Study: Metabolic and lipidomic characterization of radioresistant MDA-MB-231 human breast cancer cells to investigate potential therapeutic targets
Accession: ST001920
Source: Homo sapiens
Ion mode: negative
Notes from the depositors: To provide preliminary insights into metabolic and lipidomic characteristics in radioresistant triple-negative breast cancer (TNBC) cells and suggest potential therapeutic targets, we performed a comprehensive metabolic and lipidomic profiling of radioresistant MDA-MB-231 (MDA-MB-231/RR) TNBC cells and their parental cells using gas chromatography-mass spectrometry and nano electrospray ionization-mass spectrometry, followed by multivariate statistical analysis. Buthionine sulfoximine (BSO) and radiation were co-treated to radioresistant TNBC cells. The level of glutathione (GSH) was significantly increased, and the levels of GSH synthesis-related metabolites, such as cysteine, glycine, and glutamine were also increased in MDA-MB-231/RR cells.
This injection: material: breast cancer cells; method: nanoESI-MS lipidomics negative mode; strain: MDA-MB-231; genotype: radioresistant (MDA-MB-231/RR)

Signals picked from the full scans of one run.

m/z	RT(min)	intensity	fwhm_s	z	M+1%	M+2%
773.6	1.26	3.0e3	6	-	-	-
721.6	1.26	2.9e3	5	-	-	-
606.7	1.26	6.9e3	6	-	-	-
806.1	1.26	4.7e3	12	-	-	-
540.2	1.26	3.7e3	6	-	-	-
614.6	1.26	3.6e3	2	-	-	-
1012.5	1.26	3.4e3	10	-	-	-
631.2	1.26	3.2e3	2	-	-	-
831.0	1.26	3.0e3	2	-	-	-
1093.4	1.26	2.7e3	2	-	-	-
614.3	1.27	5.9e3	3	-	-	-
567.1	1.27	5.5e3	9	-	-	-
750.6	1.27	4.3e3	3	-	-	-
597.3	1.27	4.1e3	5	-	-	-
1040.4	1.27	3.7e3	10	-	-	-
550.8	1.27	3.4e3	4	-	-	-
592.2	1.27	5.4e3	10	-	-	-
749.1	1.27	3.1e3	1	-	-	-
885.1	1.27	3.0e3	1	-	-	-
577.3	1.27	2.8e3	1	-	-	-
568.1	1.27	5.1e3	7	-	-	-
809.7	1.27	4.8e3	15	-	-	-
534.0	1.27	4.6e3	14	-	-	-
775.6	1.27	4.0e3	10	-	-	-
719.5	1.27	3.9e3	2	-	-	-
789.9	1.27	3.6e3	1	-	-	-
861.5	1.27	3.1e3	6	-	-	-
636.1	1.27	2.9e3	3	-	-	-
1086.1	1.27	2.7e3	6	-	-	-
610.4	1.27	5.9e3	1	-	-	-
549.1	1.27	3.5e3	5	-	-	-
865.4	1.27	2.7e3	3	-	-	-
616.0	1.28	6.3e3	11	-	-	-
552.2	1.28	3.6e3	6	-	-	-
832.3	1.28	3.3e3	20	-	-	-
744.5	1.28	3.1e3	5	-	-	-
888.7	1.28	3.6e3	5	-	-	-
774.6	1.28	3.2e3	10	-	-	-
751.5	1.28	3.1e3	3	-	-	-
772.5	1.28	2.7e3	4	-	-	-
578.1	1.28	6.7e3	7	-	-	-
835.6	1.28	4.7e3	8	-	-	-
615.1	1.28	4.3e3	3	-	-	-
861.6	1.28	3.8e3	8	1	68	-
643.0	1.28	2.7e3	3	-	-	-
582.4	1.28	6.1e3	3	-	-	-
613.9	1.28	4.7e3	5	-	-	-
552.2	1.28	3.7e3	4	-	-	-
750.5	1.28	3.5e3	3	-	-	-
617.1	1.28	3.3e3	1	-	-	-
792.4	1.28	3.3e3	6	-	-	-
764.5	1.28	3.1e3	4	-	-	-
864.8	1.28	2.7e3	2	1	63	-
718.6	1.28	5.5e3	5	-	-	-
809.0	1.28	5.2e3	18	-	-	-
818.4	1.28	5.2e3	6	-	-	-
758.2	1.28	5.1e3	12	-	-	-
831.7	1.28	3.9e3	8	-	-	-
550.2	1.28	3.8e3	4	-	-	-
721.6	1.28	3.3e3	3	-	-	-
552.5	1.28	3.0e3	1	-	-	-
789.5	1.29	6.8e3	12	-	-	-
633.7	1.29	3.0e3	12	-	-	-
1064.4	1.29	3.0e3	2	-	-	-
634.1	1.29	2.8e3	8	-	-	-
571.0	1.29	3.2e3	2	-	-	-
844.5	1.29	3.1e3	4	1	60	-
508.7	1.29	3.0e3	3	-	-	-
837.7	1.29	2.9e3	1	-	-	-
593.9	1.29	6.4e3	1	-	-	-
831.9	1.29	4.3e3	5	-	-	-
1061.8	1.29	3.3e3	2	-	-	-
761.1	1.29	5.3e3	2	-	-	-
863.6	1.29	4.8e3	7	-	-	-
533.2	1.29	3.2e3	2	-	-	-
1038.8	1.29	2.9e3	7	1	97	-
887.6	1.29	6.4e3	5	-	-	-
785.0	1.29	5.5e3	2	-	-	-
631.0	1.29	4.7e3	8	-	-	-
666.2	1.29	3.2e3	6	-	-	-
750.8	1.29	3.1e3	1	-	-	-
510.7	1.29	3.0e3	1	-	-	-
844.6	1.29	3.0e3	3	1	74	-
750.5	1.30	4.8e3	5	-	-	-
578.4	1.30	4.6e3	1	-	-	-
722.6	1.30	3.5e3	9	-	-	-
766.5	1.30	3.4e3	6	-	-	-
576.3	1.30	3.3e3	1	-	-	-
746.5	1.30	3.0e3	11	-	-	-
804.5	1.30	2.8e3	5	-	-	-
624.1	1.30	2.8e3	4	-	-	-
577.5	1.30	2.7e3	2	-	-	-
835.6	1.30	5.3e3	2	1	66	-
886.7	1.30	5.0e3	1	-	-	-
758.9	1.30	4.0e3	3	-	-	-
830.6	1.30	2.8e3	5	-	-	-
747.6	1.30	7.1e3	4	-	-	-
748.6	1.30	6.0e3	9	-	-	-
509.1	1.30	5.8e3	14	-	-	-
580.3	1.30	4.4e3	8	-	-	-
